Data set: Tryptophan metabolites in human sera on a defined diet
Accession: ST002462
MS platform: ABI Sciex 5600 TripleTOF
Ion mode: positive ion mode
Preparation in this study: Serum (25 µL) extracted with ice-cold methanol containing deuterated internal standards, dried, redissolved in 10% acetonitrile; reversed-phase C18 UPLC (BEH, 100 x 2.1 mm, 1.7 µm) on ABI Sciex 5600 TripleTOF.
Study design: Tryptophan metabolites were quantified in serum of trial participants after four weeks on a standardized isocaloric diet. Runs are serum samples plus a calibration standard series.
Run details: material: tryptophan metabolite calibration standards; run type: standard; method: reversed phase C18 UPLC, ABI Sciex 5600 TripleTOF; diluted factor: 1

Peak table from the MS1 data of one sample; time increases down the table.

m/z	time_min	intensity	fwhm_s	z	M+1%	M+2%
97.962	16.10	3.5e2	11	-	-	-
341.139	16.10	3.4e2	18	-	-	-
371.213	16.10	3.3e2	14	-	-	-
185.135	16.10	3.2e2	14	-	-	-
213.171	16.10	3.2e2	16	-	-	-
130.063	16.10	3.2e2	14	-	-	-
336.172	16.10	3.2e2	21	-	-	-
90.515	16.10	3.1e2	23	-	-	-
285.314	16.10	3.0e2	16	-	-	-
99.978	16.10	2.8e2	14	-	-	-
242.313	16.10	2.7e2	11	-	-	-
335.168	16.14	7.3e2	21	-	-	-
55.045	16.14	5.8e2	25	-	-	-
69.999	16.14	4.5e2	18	-	-	-
55.011	16.14	3.7e2	14	-	-	-
385.357	16.14	2.8e2	28	-	-	-
61.044	16.14	2.8e2	16	-	-	-
84.004	16.14	2.7e2	23	-	-	-
255.228	16.22	1.2e3	9	-	-	-
255.730	16.22	8.5e2	9	-	-	-
333.318	16.45	3.3e2	11	-	-	-
279.194	16.56	4.3e2	9	1	27	-
261.164	16.56	3.4e2	18	-	-	-
371.276	16.56	2.6e2	11	-	-	-
355.328	16.60	5.0e2	9	-	-	-
487.425	16.75	1.1e3	9	1	28	-
399.360	16.75	6.3e2	18	-	-	-
427.300	16.75	3.8e2	37	-	-	-
338.385	16.79	1.3e3	18	1	35	-
443.393	16.79	1.1e3	11	1	30	-
482.469	16.79	3.2e2	11	1	39	-
126.973	16.83	3.5e2	18	-	-	-
69.999	16.83	3.3e2	11	-	-	-
256.295	16.91	5.7e2	9	-	-	-
317.146	17.06	5.5e2	21	1	24	-
371.363	17.06	4.6e2	28	-	-	-
419.371	17.06	4.3e2	23	1	28	-
399.357	17.06	3.5e2	23	-	-	-
300.183	17.06	2.8e2	21	-	-	-
475.299	17.06	2.8e2	18	-	-	-
